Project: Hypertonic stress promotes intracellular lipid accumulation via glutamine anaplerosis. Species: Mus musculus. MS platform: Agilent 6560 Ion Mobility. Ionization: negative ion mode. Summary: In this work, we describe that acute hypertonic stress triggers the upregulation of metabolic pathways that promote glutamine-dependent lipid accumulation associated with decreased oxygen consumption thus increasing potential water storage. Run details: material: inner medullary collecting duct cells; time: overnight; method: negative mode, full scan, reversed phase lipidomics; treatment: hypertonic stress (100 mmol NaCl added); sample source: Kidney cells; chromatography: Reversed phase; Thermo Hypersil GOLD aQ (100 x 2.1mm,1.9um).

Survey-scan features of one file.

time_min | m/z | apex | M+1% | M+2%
12.02 | 758.5000 | 6.8e4 | - | -
12.04 | 762.5128 | 4.9e5 | 48 | -
12.04 | 876.5755 | 4.1e5 | 53 | 17
12.04 | 736.4923 | 2.4e5 | 48 | -
12.04 | 843.5384 | 1.5e5 | 49 | 14
12.04 | 696.4969 | 2.4e4 | 45 | -
12.05 | 773.5339 | 1.3e6 | - | -
12.05 | 554.4788 | 7.8e4 | 38 | -
12.05 | 841.5213 | 2.3e4 | - | -
12.09 | 869.5542 | 3.9e5 | 53 | 16
12.09 | 847.5342 | 2.5e4 | 53 | -
12.10 | 800.5454 | 4.8e5 | 48 | -
12.10 | 788.5313 | 3.0e5 | 48 | 16
12.12 | 580.4950 | 1.8e5 | 40 | 10
12.12 | 808.5402 | 9.9e4 | 44 | -
12.14 | 740.5465 | 5.0e6 | 40 | 10
12.14 | 720.4973 | 6.2e5 | 49 | -
12.14 | 739.5388 | 2.8e5 | - | -
12.14 | 909.5489 | 1.0e5 | 55 | -
12.14 | 1482.0969 | 9.8e4 | 83 | 42
12.14 | 1515.0837 | 4.1e4 | 81 | 48
12.15 | 767.5010 | 3.3e4 | 46 | -
12.15 | 1462.0492 | 2.9e4 | 90 | 50
12.17 | 712.4917 | 7.2e4 | 42 | 13
12.20 | 746.5123 | 2.4e5 | - | -
12.20 | 759.5159 | 7.5e4 | - | -
12.20 | 661.5194 | 4.0e4 | 56 | -
12.20 | 473.3998 | 3.8e4 | 40 | -
12.22 | 734.5337 | 1.3e5 | 44 | 14
12.22 | 793.5167 | 3.7e4 | - | -
12.22 | 822.5643 | 2.5e4 | - | -
12.24 | 859.5344 | 1.4e6 | 48 | 15
12.24 | 927.5211 | 3.1e4 | 48 | -
12.25 | 810.5647 | 1.9e5 | 54 | 17
12.25 | 760.5471 | 1.3e5 | 48 | -
12.25 | 732.5010 | 2.6e4 | - | -
12.27 | 836.5787 | 1.0e5 | 57 | -
12.27 | 819.5357 | 4.0e4 | - | -
12.29 | 722.5085 | 9.1e4 | 43 | 14
12.29 | 894.5469 | 3.7e4 | - | -
12.30 | 826.5606 | 2.1e6 | 49 | 14
12.30 | 1532.0910 | 4.2e4 | 89 | -
12.30 | 818.5181 | 3.6e4 | - | -
12.32 | 750.5294 | 2.1e6 | 42 | 12
12.32 | 852.5760 | 8.5e5 | 51 | 15
12.32 | 1456.0631 | 2.4e4 | 81 | 38
12.34 | 878.5903 | 9.5e4 | 56 | 22
12.34 | 1482.0780 | 8.1e4 | 93 | 43
12.34 | 1558.1046 | 7.4e4 | 97 | -
12.35 | 844.5326 | 7.0e4 | - | -
12.35 | 1584.1186 | 4.4e4 | 100 | -
12.35 | 663.5352 | 3.5e4 | 48 | -
12.37 | 776.5449 | 6.3e6 | 43 | 11
12.37 | 738.5081 | 7.8e5 | 46 | -
12.37 | 799.5492 | 3.3e5 | - | -
12.37 | 1508.0900 | 1.5e5 | 92 | 46
12.37 | 1453.0983 | 4.6e4 | 81 | 43
12.37 | 1470.0541 | 4.2e4 | 87 | -
12.37 | 708.4970 | 3.6e4 | 44 | -
12.37 | 1529.1238 | 2.8e4 | 99 | 56
12.39 | 1479.1091 | 2.6e5 | 90 | 42
12.39 | 1441.0726 | 3.5e4 | 89 | 48
12.39 | 1555.1386 | 2.5e4 | 100 | 54
12.40 | 747.5659 | 6.3e6 | 44 | 10
12.40 | 1450.1291 | 1.6e5 | 89 | 39
12.40 | 687.5442 | 1.0e5 | 64 | -
12.40 | 815.5532 | 7.0e4 | 51 | 15
12.40 | 825.5660 | 6.3e4 | - | -
12.40 | 809.5179 | 5.8e4 | 51 | -
12.40 | 1496.0615 | 3.3e4 | 95 | -
12.42 | 911.5645 | 2.0e5 | 51 | 18
12.42 | 834.5636 | 1.3e5 | - | -
12.42 | 1617.0931 | 8.1e4 | 101 | 56
12.42 | 1467.0875 | 3.7e4 | 88 | 51
12.44 | 885.5499 | 7.3e6 | 50 | 14
12.44 | 1588.1145 | 1.3e5 | 93 | 50
12.44 | 1505.1206 | 1.2e5 | 88 | 42
12.44 | 1485.1972 | 5.6e4 | 87 | 43
12.44 | 690.5012 | 3.2e4 | - | -
12.44 | 810.5784 | 3.0e4 | - | -
12.45 | 782.6380 | 1.3e6 | 44 | 12
12.45 | 764.5238 | 7.4e5 | 46 | 14
12.45 | 1643.1086 | 6.8e4 | 97 | 52
12.45 | 787.5518 | 4.6e4 | - | -
12.45 | 953.5357 | 3.6e4 | 50 | 18
12.45 | 1623.1843 | 3.4e4 | 100 | 51
12.45 | 1538.1065 | 2.4e4 | 84 | -
12.47 | 835.5351 | 9.8e5 | 49 | 13
12.47 | 781.6313 | 5.6e4 | - | -
12.47 | 1514.1800 | 3.7e4 | 87 | 45
12.47 | 1540.1942 | 3.4e4 | 90 | 47
12.49 | 744.5624 | 2.3e5 | 45 | -
12.49 | 1449.0775 | 6.8e4 | - | -
12.49 | 860.5745 | 4.6e4 | - | -
12.49 | 1633.0671 | 3.6e4 | 107 | 58
12.49 | 1484.1486 | 2.9e4 | - | -
12.50 | 746.5130 | 3.0e6 | - | -
12.50 | 1494.0319 | 3.0e4 | 105 | -
12.50 | 698.5567 | 2.6e4 | 41 | -
12.52 | 1478.0575 | 1.0e5 | - | -
12.52 | 1504.0725 | 9.3e4 | 111 | -
12.52 | 814.5011 | 3.1e4 | 66 | -
12.52 | 1446.0536 | 3.0e4 | 94 | 49
12.53 | 716.5188 | 9.9e4 | 34 | -
12.53 | 824.5796 | 2.7e4 | - | -
12.55 | 861.5500 | 1.4e6 | 48 | 14
12.55 | 772.5286 | 7.7e5 | - | -
12.55 | 1593.0940 | 5.1e4 | 95 | -
12.57 | 747.5184 | 2.2e6 | - | -
12.57 | 568.4945 | 1.7e5 | 40 | 9
12.57 | 1534.1040 | 1.6e5 | 93 | 47
12.57 | 1530.0881 | 2.9e4 | 123 | -
12.58 | 1620.1160 | 3.7e4 | - | -
12.60 | 802.5604 | 4.5e6 | 46 | 11
12.60 | 688.4921 | 2.8e5 | 43 | -
12.60 | 1560.1191 | 9.1e4 | 96 | 46
12.60 | 870.5476 | 5.8e4 | - | -
12.62 | 1506.0894 | 7.8e4 | - | -
12.62 | 814.5609 | 3.8e4 | - | -
12.62 | 1595.1354 | 3.7e4 | 51 | 22
12.62 | 1568.1103 | 2.5e4 | 99 | -
12.62 | 794.5352 | 2.3e4 | 47 | -
12.63 | 836.5809 | 8.0e5 | 52 | -
12.63 | 784.5416 | 4.1e4 | 49 | -
12.63 | 677.5513 | 3.0e4 | 53 | -
12.65 | 714.5079 | 5.4e5 | 45 | -
12.65 | 1586.1315 | 2.9e4 | 99 | -
12.67 | 862.5881 | 4.3e5 | 50 | 15
12.67 | 1532.1024 | 4.1e4 | 74 | -
12.67 | 840.5772 | 3.1e4 | 54 | 25
12.68 | 773.5343 | 6.9e5 | - | -
12.68 | 774.5421 | 6.0e5 | - | -
12.68 | 696.4971 | 2.7e5 | 44 | -
12.70 | 873.5497 | 2.3e5 | 50 | 16
12.73 | 828.5761 | 1.0e6 | 47 | 14
12.73 | 897.5790 | 2.6e4 | 48 | 65
12.73 | 732.5148 | 2.4e4 | 47 | -
12.75 | 761.5185 | 3.0e5 | 26 | 6
12.75 | 665.6072 | 2.4e4 | 47 | -
12.75 | 896.5639 | 2.3e4 | - | -
12.77 | 845.5511 | 6.3e4 | 50 | -
12.77 | 911.5648 | 4.5e4 | 56 | -
12.78 | 810.5638 | 8.0e5 | 52 | -
12.78 | 788.5500 | 4.0e4 | - | -
12.82 | 816.5166 | 3.0e4 | 52 | -
12.82 | 1563.1613 | 2.9e4 | 93 | -
12.82 | 1488.0794 | 2.3e4 | 112 | 82
12.83 | 1514.1137 | 3.5e4 | 88 | -
12.83 | 751.5823 | 3.3e4 | - | -
12.85 | 722.5133 | 6.2e6 | 43 | -
12.85 | 748.5290 | 2.4e6 | 48 | -
12.85 | 1475.1165 | 3.4e5 | 89 | 43
12.85 | 1446.0312 | 1.2e5 | 88 | 45
12.85 | 1472.0467 | 9.6e4 | 102 | 51
12.85 | 752.5283 | 4.7e4 | - | -
12.87 | 797.6046 | 7.7e6 | 43 | 11
12.87 | 775.5477 | 2.7e5 | - | -
12.87 | 1550.2073 | 2.2e5 | 89 | 42
12.87 | 1501.1317 | 1.4e5 | 94 | 48
12.87 | 737.5819 | 5.5e4 | 52 | 15
12.87 | 1555.1620 | 4.1e4 | 88 | -
12.87 | 1498.0639 | 3.3e4 | 100 | -
12.87 | 1581.1705 | 3.0e4 | 91 | 50
12.87 | 1549.1967 | 2.5e4 | - | -
12.88 | 796.5977 | 4.0e5 | - | -
12.88 | 734.5335 | 1.2e5 | 45 | -
12.88 | 865.5925 | 8.4e4 | 56 | -
12.90 | 709.5515 | 3.0e5 | 41 | 11
12.90 | 1640.1655 | 2.9e4 | 95 | 53
12.90 | 1513.1229 | 2.6e4 | - | -
12.92 | 801.5650 | 2.8e5 | - | -
12.92 | 702.5081 | 3.8e4 | 46 | -
12.92 | 1543.1460 | 3.4e4 | - | -
12.93 | 790.5561 | 5.2e5 | 48 | -
12.93 | 1614.1480 | 4.0e4 | 92 | 49
12.93 | 1504.1424 | 3.4e4 | - | -
12.93 | 849.5516 | 3.3e4 | 52 | 16
12.93 | 1425.0943 | 2.4e4 | 82 | -
12.95 | 861.5499 | 1.5e6 | 50 | 14
12.95 | 878.5907 | 2.1e5 | 55 | -
12.95 | 871.5694 | 1.4e5 | 50 | -
12.95 | 663.5727 | 4.7e4 | 51 | -
12.97 | 672.4973 | 5.5e5 | 42 | -
12.97 | 1591.1968 | 3.1e4 | 95 | 54
12.97 | 1516.1091 | 3.0e4 | 90 | -
12.97 | 904.6055 | 2.7e4 | 62 | -
12.98 | 750.5436 | 1.1e6 | 44 | 13
12.98 | 816.5754 | 2.9e5 | 48 | 15
12.98 | 1565.1813 | 3.8e4 | 90 | 45
12.98 | 1544.1426 | 3.6e4 | 83 | -
13.00 | 812.5810 | 1.9e6 | 48 | 13
13.00 | 724.5280 | 1.0e6 | 44 | 11
13.00 | 786.5310 | 2.4e5 | 48 | -
13.00 | 591.5715 | 7.0e4 | 45 | 20
13.00 | 728.5242 | 5.6e4 | 48 | 16
13.00 | 1518.1201 | 4.5e4 | 89 | 53
13.00 | 1492.1041 | 3.1e4 | 97 | 59
13.02 | 838.5966 | 1.7e6 | 52 | 14
13.02 | 864.6111 | 2.9e5 | 58 | 18
13.02 | 795.5304 | 5.9e4 | 53 | -
